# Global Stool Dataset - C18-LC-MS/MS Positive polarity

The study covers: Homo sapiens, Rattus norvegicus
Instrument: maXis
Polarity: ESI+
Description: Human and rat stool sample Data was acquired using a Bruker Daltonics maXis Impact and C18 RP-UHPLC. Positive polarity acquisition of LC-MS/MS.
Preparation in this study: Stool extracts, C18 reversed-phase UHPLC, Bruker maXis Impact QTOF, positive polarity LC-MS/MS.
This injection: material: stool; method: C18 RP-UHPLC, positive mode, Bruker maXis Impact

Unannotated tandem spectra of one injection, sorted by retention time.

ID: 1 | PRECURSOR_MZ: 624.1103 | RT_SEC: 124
mz             rel. int. (%)
622.026        100
540.003        16
385.067        13
447.068        6
270.028        5
455.984        5
429.057        5
477.988        4
393.968        4
252.016        4
403.080        4
558.012        4
475.992        3
208.027        3
226.039        3
541.005        2
190.015        2
331.953        2
341.078        2
196.058        2
386.071        2
367.055        2
END

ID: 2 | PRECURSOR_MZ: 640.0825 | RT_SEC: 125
mz             rel. int. (%)
445.031        100
383.030        93
427.020        60
446.033        26
384.034        21
401.040        15
444.024        15
428.022        14
267.989        13
463.039        8
134.060        7
249.978        7
196.059        7
425.028        7
381.032        6
443.034        6
447.032        6
251.979        6
269.988        6
178.049        5
409.009        5
385.029        5
END

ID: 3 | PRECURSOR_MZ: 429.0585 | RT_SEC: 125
mz             rel. int. (%)
231.111        100
158.094        62
159.097        59
214.085        43
178.046        26
229.154        26
232.116        25
196.059        22
244.051        22
234.013        21
110.068        18
208.028        17
144.077        17
215.084        17
136.039        16
120.078        16
136.075        16
148.062        15
146.061        15
129.101        15
231.041        15
224.138        14
END

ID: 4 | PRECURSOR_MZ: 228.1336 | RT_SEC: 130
mz             rel. int. (%)
158.096        100
143.072        64
168.080        45
156.079        23
130.065        21
154.065        20
157.088        19
146.062        15
144.081        14
128.050        10
167.072        9
212.034        8
142.065        8
170.098        7
214.085        7
188.068        7
170.060        6
129.069        5
117.057        5
132.081        4
144.049        4
169.085        4
END

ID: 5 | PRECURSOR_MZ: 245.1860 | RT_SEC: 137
mz             rel. int. (%)
132.103        100
165.076        45
148.064        36
235.084        30
209.096        26
157.086        24
181.173        24
134.097        24
145.018        21
199.119        20
120.083        20
139.092        20
140.109        20
133.103        20
136.047        20
109.038        19
171.089        19
170.060        19
97.073         18
147.070        18
175.122        18
217.071        18
END

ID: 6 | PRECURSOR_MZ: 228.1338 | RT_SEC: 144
mz             rel. int. (%)
158.096        100
143.073        94
212.036        82
144.080        29
154.063        25
167.072        25
156.079        23
168.081        22
157.089        20
142.065        20
130.065        18
188.068        17
132.083        17
214.090        15
129.070        15
117.068        14
170.066        14
115.053        13
158.027        10
79.032         10
138.038        10
152.048        10
END

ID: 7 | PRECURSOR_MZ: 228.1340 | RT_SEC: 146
mz             rel. int. (%)
158.096        100
143.073        84
157.087        53
212.037        37
146.060        35
168.081        33
154.063        31
158.024        25
130.066        24
156.083        20
108.043        19
162.063        19
214.087        19
128.048        18
120.080        17
157.113        17
142.062        16
172.073        16
185.101        14
159.091        14
139.057        12
184.178        12
END

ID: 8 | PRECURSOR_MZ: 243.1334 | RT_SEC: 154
mz             rel. int. (%)
197.069        100
215.081        84
171.088        39
170.061        38
91.057         32
196.061        26
228.178        26
136.037        22
216.085        21
214.019        21
182.085        20
163.086        20
135.026        19
161.063        19
169.057        19
199.081        19
133.067        18
180.052        18
140.050        17
166.124        17
180.114        17
209.105        16
END

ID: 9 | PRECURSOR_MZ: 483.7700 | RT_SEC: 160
mz             rel. int. (%)
239.150        100
251.149        44
268.177        37
120.080        35
215.137        34
228.132        25
110.075        23
129.101        23
116.073        23
167.071        22
136.077        21
240.150        21
127.087        19
226.152        19
187.106        18
213.122        18
304.189        18
385.253        17
186.121        17
322.224        16
93.048         16
200.140        15
END

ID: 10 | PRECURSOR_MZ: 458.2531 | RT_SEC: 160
mz             rel. int. (%)
136.076        100
120.080        79
129.102        77
187.107        76
159.110        53
298.163        39
458.248        35
201.121        34
215.138        32
187.143        30
157.108        28
140.077        26
226.117        26
230.076        25
285.127        24
212.071        24
299.167        23
145.061        23
130.106        23
283.146        22
148.059        22
173.052        21
END

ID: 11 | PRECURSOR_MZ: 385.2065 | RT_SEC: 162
mz             rel. int. (%)
129.103        100
136.074        56
209.080        47
110.072        38
121.081        36
162.054        35
191.070        34
132.102        30
171.116        27
152.069        27
156.076        27
186.117        26
194.081        21
158.092        21
247.085        19
159.093        18
234.077        17
147.043        17
222.073        17
116.068        16
143.120        16
298.149        16
END

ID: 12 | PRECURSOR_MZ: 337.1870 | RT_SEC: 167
mz             rel. int. (%)
120.080        100
129.102        22
130.085        16
121.082        9
136.076        9
110.069        9
103.057        7
189.125        7
137.106        7
112.087        6
167.070        6
116.070        6
235.145        5
337.186        5
136.035        5
211.154        5
233.163        5
113.094        5
119.047        5
192.104        4
202.129        4
123.090        4
END

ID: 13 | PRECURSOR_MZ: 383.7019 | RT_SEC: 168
mz             rel. int. (%)
129.102        100
136.074        63
240.134        37
173.128        30
272.123        28
209.082        28
251.101        24
355.160        21
226.118        20
222.123        20
373.172        19
110.072        18
139.086        18
215.137        16
191.070        16
199.106        15
130.087        15
202.122        12
197.128        11
137.081        11
244.126        11
147.115        11
END

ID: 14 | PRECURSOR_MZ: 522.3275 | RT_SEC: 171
mz             rel. int. (%)
129.102        100
136.075        52
522.327        42
281.146        41
110.070        29
173.123        29
242.187        26
377.249        26
201.122        25
229.150        23
120.080        22
243.130        21
102.056        21
173.091        21
213.123        21
208.076        20
183.118        20
186.122        18
247.140        17
197.163        17
130.085        17
249.157        16
END

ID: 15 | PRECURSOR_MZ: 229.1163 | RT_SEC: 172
mz             rel. int. (%)
183.092        100
158.096        58
168.078        30
184.094        29
130.063        21
143.073        19
118.066        17
142.064        15
156.080        15
182.084        14
154.063        13
115.053        13
169.073        10
167.074        10
168.139        9
144.081        9
139.049        7
117.056        7
103.053        7
146.060        7
155.067        7
188.074        6
END

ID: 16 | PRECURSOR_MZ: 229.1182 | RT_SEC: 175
mz             rel. int. (%)
183.091        100
158.095        48
168.077        34
168.138        26
154.064        22
143.075        17
156.081        14
183.001        14
172.097        13
144.083        13
146.064        13
214.086        12
116.059        12
91.057         11
119.049        11
167.056        11
170.062        11
168.057        10
220.025        10
184.092        10
186.147        10
167.074        9
END

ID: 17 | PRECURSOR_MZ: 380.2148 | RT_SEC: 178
mz             rel. int. (%)
136.075        100
120.081        96
223.107        37
175.086        20
129.102        19
130.064        19
233.165        16
110.070        16
235.144        16
137.078        15
234.125        15
175.109        14
270.120        12
121.083        12
178.086        11
138.064        11
136.039        10
217.096        10
266.156        10
160.074        9
235.111        9
205.098        9
END

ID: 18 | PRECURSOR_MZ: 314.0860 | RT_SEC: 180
mz             rel. int. (%)
148.039        100
166.049        47
281.055        37
299.065        31
136.038        26
120.044        12
146.023        12
108.044        11
149.041        11
164.033        6
180.065        5
167.053        5
135.032        5
236.060        4
120.081        3
176.056        3
177.054        3
110.073        2
130.065        2
150.049        2
129.102        2
203.067        2
END

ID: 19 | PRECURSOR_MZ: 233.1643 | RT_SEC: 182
mz             rel. int. (%)
184.076        100
156.082        50
177.138        45
203.088        35
157.085        34
168.080        28
172.095        27
128.063        22
169.089        19
231.133        18
214.081        17
181.081        16
167.073        15
106.027        15
106.070        14
135.096        14
170.042        14
138.055        13
144.001        13
175.157        13
202.088        13
144.078        13
END

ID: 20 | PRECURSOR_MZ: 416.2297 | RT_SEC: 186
mz             rel. int. (%)
210.076        100
192.065        71
136.039        41
110.071        32
223.155        23
178.133        11
251.150        10
108.044        6
166.085        6
136.075        5
129.102        5
193.068        5
183.110        4
211.078        3
206.128        3
192.099        3
201.124        3
179.136        3
120.082        3
138.066        2
147.113        2
215.135        2
END

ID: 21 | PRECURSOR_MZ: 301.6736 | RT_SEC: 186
mz             rel. int. (%)
170.060        100
132.081        37
159.093        36
142.064        22
130.064        21
120.080        20
115.055        17
129.103        16
197.126        15
171.061        10
212.140        10
208.096        10
157.108        9
240.141        9
283.108        9
116.060        9
212.106        9
184.086        8
172.061        8
136.076        7
147.064        7
143.072        7
END

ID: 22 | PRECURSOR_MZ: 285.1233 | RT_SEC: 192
mz             rel. int. (%)
136.076        100
105.070        48
134.096        45
136.039        39
170.057        39
110.072        38
137.079        32
118.063        27
144.079        27
166.086        27
176.077        27
115.054        26
241.098        25
139.084        23
147.118        23
210.077        23
120.081        22
153.042        22
147.085        21
241.065        21
255.108        21
130.082        19
END

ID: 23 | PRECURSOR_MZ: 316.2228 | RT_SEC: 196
mz             rel. int. (%)
157.133        100
283.033        17
239.150        15
120.081        14
175.076        10
116.071        10
158.134        10
129.101        10
110.075        10
132.104        9
180.079        8
299.098        8
156.078        8
301.041        8
211.151        8
114.089        7
183.130        7
297.074        7
160.075        7
180.102        7
165.107        6
112.085        6
END

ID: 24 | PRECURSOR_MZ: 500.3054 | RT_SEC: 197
mz             rel. int. (%)
243.132        100
187.108        85
197.128        69
215.138        61
187.145        53
171.115        52
217.117        43
129.103        43
136.075        43
229.155        39
120.080        32
132.101        29
213.158        27
110.071        26
216.140        23
141.100        22
173.130        22
183.151        21
185.163        21
282.142        20
157.132        20
180.097        19
END

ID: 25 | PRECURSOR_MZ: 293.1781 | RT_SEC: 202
mz             rel. int. (%)
258.075        100
275.100        60
255.101        53
107.049        52
214.119        42
161.060        41
131.129        39
223.074        34
177.056        34
195.080        33
114.101        31
219.062        24
259.077        24
290.136        24
274.069        22
162.055        22
205.015        21
232.095        18
136.076        17
191.069        16
231.088        16
241.038        15
END

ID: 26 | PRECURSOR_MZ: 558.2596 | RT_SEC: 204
mz             rel. int. (%)
136.075        100
120.080        25
157.060        20
203.065        20
137.079        12
175.071        12
283.143        11
215.138        8
172.070        8
546.295        8
251.102        7
229.090        7
366.127        7
432.255        7
197.102        7
368.166        6
351.139        6
129.101        6
385.195        6
311.144        5
284.151        5
155.080        4
END

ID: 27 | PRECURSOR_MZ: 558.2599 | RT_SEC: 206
mz             rel. int. (%)
136.075        100
157.132        29
215.138        24
120.081        21
173.129        20
201.119        17
185.131        16
175.069        15
367.131        15
229.152        15
129.101        13
240.133        13
185.162        13
137.080        12
143.117        12
385.195        12
432.256        11
173.095        11
185.090        11
197.128        10
283.143        10
171.112        10
END

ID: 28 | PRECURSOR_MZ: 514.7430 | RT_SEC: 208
mz             rel. int. (%)
251.102        100
120.081        69
136.075        67
229.154        42
215.138        35
206.081        31
201.123        26
512.321        25
146.061        25
173.128        23
129.102        20
191.080        17
279.095        15
267.122        14
512.273        14
110.070        13
172.072        13
143.118        13
252.104        12
385.195        12
229.092        11
239.149        11
END

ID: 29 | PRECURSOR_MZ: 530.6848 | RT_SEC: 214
mz             rel. int. (%)
159.090        100
156.076        68
136.076        66
110.071        41
130.066        39
267.108        27
156.012        23
132.080        21
274.121        19
187.107        19
170.059        18
143.118        17
249.098        16
285.120        14
187.142        14
160.094        14
302.112        12
132.102        12
120.081        12
157.078        12
201.124        12
285.024        12
END

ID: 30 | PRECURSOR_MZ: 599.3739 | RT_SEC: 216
mz             rel. int. (%)
229.154        100
296.195        66
187.107        36
185.165        34
213.159        33
215.139        30
243.134        29
314.207        26
555.306        24
209.092        22
395.262        14
201.121        13
230.158        13
136.076        13
358.196        11
297.200        11
129.101        11
132.103        11
187.145        10
372.173        9
181.098        9
197.128        9
END

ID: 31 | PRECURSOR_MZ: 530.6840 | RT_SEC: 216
mz             rel. int. (%)
136.075        100
229.154        54
159.090        54
129.101        49
156.076        43
215.135        34
245.113        32
156.011        31
110.071        26
130.064        26
285.019        24
187.086        23
187.143        23
120.081        22
143.117        22
251.104        21
285.121        18
132.079        18
200.142        18
274.121        17
132.105        16
157.063        16
END

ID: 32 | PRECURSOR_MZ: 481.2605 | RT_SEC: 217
mz             rel. int. (%)
481.261        100
129.102        10
120.081        8
215.138        7
136.074        5
187.105        4
110.072        4
156.074        3
223.110        3
180.100        3
173.129        3
312.190        3
282.122        3
181.090        3
252.103        3
200.138        3
354.084        2
141.065        2
130.086        2
150.062        2
223.074        2
232.060        2
END

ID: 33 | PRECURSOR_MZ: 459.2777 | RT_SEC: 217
mz             rel. int. (%)
215.138        100
136.074        58
201.124        58
129.103        38
169.133        36
187.142        27
229.119        25
120.080        25
229.153        20
173.091        20
243.130        20
110.072        18
197.128        18
283.095        17
217.081        17
133.083        16
325.103        15
116.071        15
226.117        15
199.180        15
299.096        15
265.116        14
END

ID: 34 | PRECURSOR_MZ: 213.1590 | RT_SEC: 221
mz             rel. int. (%)
123.044        100
149.059        35
124.049        19
121.064        12
165.091        11
147.085        9
103.054        8
147.055        7
166.092        7
193.084        7
124.073        7
175.078        6
104.063        6
55.908         6
201.937        6
123.069        5
129.070        5
107.058        5
165.025        5
101.064        5
166.069        5
168.049        5
END

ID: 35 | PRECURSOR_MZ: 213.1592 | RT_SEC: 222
mz             rel. int. (%)
123.044        100
149.060        58
150.063        20
165.091        19
121.065        18
124.048        11
147.080        9
103.053        8
193.087        8
95.050         8
107.053        7
175.077        6
137.059        5
164.981        5
130.068        4
192.034        4
114.102        4
128.048        4
63.960         4
134.093        4
136.077        4
147.048        4
END

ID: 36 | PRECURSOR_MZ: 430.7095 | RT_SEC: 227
mz             rel. int. (%)
203.081        100
157.076        41
329.108        15
130.065        13
204.085        11
316.164        10
136.075        9
312.080        8
120.080        8
180.102        8
268.090        7
159.089        6
283.101        6
110.071        6
159.115        6
270.161        5
129.104        5
185.163        5
256.088        5
284.087        4
215.139        4
197.124        4
END

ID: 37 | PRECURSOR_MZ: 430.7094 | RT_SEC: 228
mz             rel. int. (%)
203.080        100
157.075        48
120.080        21
329.106        18
304.115        17
159.091        14
136.074        12
130.065        12
129.104        12
110.071        11
180.101        11
204.085        11
171.148        11
305.120        10
213.160        9
312.082        9
316.166        8
173.128        8
215.138        7
199.143        7
175.091        7
254.076        7
END

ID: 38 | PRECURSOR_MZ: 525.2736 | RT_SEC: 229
mz             rel. int. (%)
525.276        100
412.181        38
306.143        20
349.150        19
136.074        14
307.129        13
129.100        13
220.107        12
413.185        11
223.109        10
312.192        9
215.140        8
402.199        8
120.081        8
377.147        7
183.112        7
350.155        7
200.138        7
279.130        7
466.215        6
394.169        6
229.152        6
END

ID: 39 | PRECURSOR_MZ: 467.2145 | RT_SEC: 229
mz             rel. int. (%)
159.091        100
120.080        34
129.101        29
275.137        26
130.064        24
132.080        24
180.103        21
245.090        21
136.074        20
317.148        20
170.059        16
110.071        12
243.142        10
169.065        10
187.088        10
187.107        10
227.077        9
244.107        9
160.095        9
237.119        8
226.121        8
249.120        8
END

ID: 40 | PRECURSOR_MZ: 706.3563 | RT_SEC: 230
mz             rel. int. (%)
205.118        100
159.112        94
129.103        70
118.087        60
227.082        53
136.074        52
298.137        47
216.098        44
215.139        43
185.127        42
342.144        40
217.081        38
120.079        35
345.144        35
301.116        33
316.132        33
206.122        32
172.071        30
315.173        30
259.098        29
110.072        28
212.143        28
END

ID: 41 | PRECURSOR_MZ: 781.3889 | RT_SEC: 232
mz             rel. int. (%)
632.374        100
212.105        98
760.436        64
601.325        61
485.742        58
231.171        53
600.823        49
173.129        47
247.106        47
129.103        47
295.141        46
313.154        40
592.307        40
441.209        36
476.733        34
520.254        33
285.159        32
633.381        31
284.158        30
648.281        30
455.222        29
216.103        29
END

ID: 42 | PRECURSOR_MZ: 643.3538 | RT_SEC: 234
mz             rel. int. (%)
643.353        100
159.092        11
340.129        10
130.065        9
323.105        8
229.156        4
201.124        4
341.137        4
185.166        3
324.107        3
305.088        3
132.081        3
297.137        3
160.094        2
129.103        2
213.122        2
203.144        2
344.254        2
298.144        2
213.162        2
215.140        2
342.133        2
END

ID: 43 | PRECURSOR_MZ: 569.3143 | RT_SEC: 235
mz             rel. int. (%)
569.314        100
245.112        11
185.164        5
213.159        4
552.159        2
180.102        2
120.080        2
229.155        2
129.102        2
246.115        2
349.094        1
159.118        1
534.151        1
215.139        1
156.075        1
116.073        1
249.152        1
201.122        1
358.195        1
326.206        1
136.073        1
110.069        1
END

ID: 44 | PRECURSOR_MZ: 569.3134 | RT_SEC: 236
mz             rel. int. (%)
569.314        100
245.111        16
552.160        9
213.159        7
534.147        7
185.163        4
553.167        4
129.102        3
120.080        3
246.115        3
136.075        3
180.100        2
173.127        2
535.162        2
181.098        2
229.154        2
567.300        2
358.191        2
336.151        2
119.085        2
326.210        2
133.067        2
END

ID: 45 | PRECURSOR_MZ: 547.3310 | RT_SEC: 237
mz             rel. int. (%)
215.138        100
136.075        98
129.101        88
245.184        82
159.092        47
110.070        30
202.078        29
229.151        29
116.070        27
201.121        25
130.063        23
180.104        22
242.147        21
166.085        20
216.137        20
120.079        19
465.231        19
157.058        18
164.070        18
259.133        18
168.108        17
327.127        17
END

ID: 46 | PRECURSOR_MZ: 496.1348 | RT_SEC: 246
mz             rel. int. (%)
180.065        100
162.054        55
299.066        50
317.076        33
330.120        24
329.113        22
281.055        17
311.102        15
300.069        11
181.067        11
129.102        10
136.075        9
163.057        8
312.108        8
120.080        7
110.071        6
215.138        6
180.101        5
130.085        5
136.039        4
195.082        4
318.080        4
END

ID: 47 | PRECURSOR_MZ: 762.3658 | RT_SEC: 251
mz             rel. int. (%)
245.128        100
673.318        88
217.133        72
447.261        55
413.166        52
360.153        50
560.235        46
316.114        40
358.212        38
532.241        35
370.123        33
213.087        33
674.320        26
120.081        23
762.364        20
561.235        18
332.159        18
418.161        16
233.164        16
448.262        16
173.091        16
185.091        15
END

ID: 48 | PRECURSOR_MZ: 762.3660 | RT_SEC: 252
mz             rel. int. (%)
245.128        100
217.132        81
673.318        69
447.260        59
316.113        53
560.234        52
360.154        48
413.165        41
120.080        34
370.124        34
674.321        28
358.211        26
246.130        24
213.088        23
532.239        23
330.217        18
645.325        16
201.087        16
233.163        16
562.287        16
359.212        16
448.262        15
END

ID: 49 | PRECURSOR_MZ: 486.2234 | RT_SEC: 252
mz             rel. int. (%)
317.112        100
299.102        62
318.116        18
300.106        11
138.090        11
331.126        10
349.140        8
180.102        8
281.091        6
120.081        6
124.075        5
129.102        5
319.117        5
350.141        4
168.065        4
136.075        4
303.096        4
196.095        3
197.124        3
199.183        3
484.222        2
166.086        2
END

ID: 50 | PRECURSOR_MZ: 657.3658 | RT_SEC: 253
mz             rel. int. (%)
657.366        100
279.132        29
136.076        9
180.104        8
229.154        7
182.079        7
116.068        6
245.075        5
215.138        5
303.172        5
200.140        4
357.171        4
164.073        4
393.179        4
317.112        4
141.100        4
205.100        4
185.090        4
280.172        4
165.078        4
199.177        4
240.134        4
END

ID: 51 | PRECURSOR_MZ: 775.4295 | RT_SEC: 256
mz             rel. int. (%)
775.430        100
303.172        3
136.077        3
120.082        2
177.112        2
331.159        2
187.104        2
317.115        2
773.345        2
121.082        2
116.071        2
249.122        2
477.225        2
317.147        2
344.177        2
201.087        2
217.128        2
284.129        2
189.082        2
272.129        2
335.171        2
656.392        2
END

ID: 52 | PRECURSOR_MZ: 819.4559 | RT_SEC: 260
mz             rel. int. (%)
819.456        100
133.085        2
243.133        1
303.168        1
129.101        1
260.104        1
177.111        1
180.100        1
101.068        1
227.106        1
128.070        1
231.106        1
815.499        1
465.206        1
178.115        1
242.150        1
345.171        1
313.153        1
817.385        1
244.087        1
261.151        1
458.217        1
END

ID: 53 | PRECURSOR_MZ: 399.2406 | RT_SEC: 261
mz             rel. int. (%)
180.101        100
211.096        77
182.049        75
133.085        68
266.105        56
136.078        56
145.085        51
120.082        46
166.085        43
159.092        42
177.110        42
129.101        41
229.068        40
126.092        36
110.071        35
267.105        34
241.127        33
265.090        32
209.085        31
272.124        31
379.100        31
275.113        31
END

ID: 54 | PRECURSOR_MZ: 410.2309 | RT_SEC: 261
mz             rel. int. (%)
120.080        100
180.101        95
222.090        40
349.179        36
393.210        35
374.078        31
392.092        31
181.106        30
147.044        29
361.181        28
130.064        27
206.095        26
116.071        22
392.127        22
136.077        19
217.133        18
129.104        18
172.115        18
303.167        18
285.122        17
405.211        17
251.122        17
END

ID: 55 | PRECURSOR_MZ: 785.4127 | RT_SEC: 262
mz             rel. int. (%)
785.414        100
180.101        2
214.119        2
303.168        1
186.124        1
215.139        1
765.336        1
299.100        1
133.087        1
227.108        1
136.076        1
301.091        1
560.277        1
167.081        1
229.153        1
497.265        1
129.104        1
159.088        1
304.117        1
155.073        1
300.193        1
383.197        1
END

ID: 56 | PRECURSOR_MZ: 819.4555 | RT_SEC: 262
mz             rel. int. (%)
819.456        100
180.101        11
303.169        5
385.193        4
330.174        4
129.102        4
133.084        4
187.106        4
229.115        4
120.080        4
817.360        3
159.094        3
101.072        3
229.154        3
260.109        3
136.073        3
155.074        3
305.182        3
153.052        3
215.138        3
609.222        3
226.115        3
END

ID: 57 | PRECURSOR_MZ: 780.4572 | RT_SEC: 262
mz             rel. int. (%)
133.085        100
155.070        63
177.111        54
376.224        36
763.431        35
780.456        25
136.077        25
243.123        23
134.089        20
173.081        18
120.081        17
303.165        16
129.054        16
245.129        15
764.437        15
159.075        14
221.138        13
129.102        13
199.096        13
217.129        12
180.101        12
195.127        12
END

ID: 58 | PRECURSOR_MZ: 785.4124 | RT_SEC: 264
mz             rel. int. (%)
785.412        100
303.168        8
166.085        4
129.101        4
173.129        3
229.117        3
136.077        3
783.322        3
231.115        3
229.153        2
180.103        2
215.140        2
177.109        2
201.089        2
213.121        2
237.127        2
544.270        2
244.102        2
137.077        2
226.122        2
301.148        2
445.207        2
END

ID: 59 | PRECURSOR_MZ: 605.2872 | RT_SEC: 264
mz             rel. int. (%)
159.091        100
136.075        56
215.138        43
132.080        24
249.159        23
245.091        21
129.101        20
180.101        20
130.064        20
244.106        18
216.111        15
187.085        11
120.080        10
170.060        10
199.181        10
227.175        10
233.166        9
262.117        9
137.079        8
373.141        8
379.199        7
187.145        7
END

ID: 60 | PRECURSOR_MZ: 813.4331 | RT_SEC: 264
mz             rel. int. (%)
229.154        100
585.286        66
472.202        47
813.429        39
229.116        28
357.176        22
303.169        21
557.291        19
343.157        17
286.138        15
586.290        13
230.156        13
313.138        13
454.188        13
456.241        12
444.210        12
244.094        11
473.206        10
329.180        10
187.072        10
304.169        9
228.133        9
END
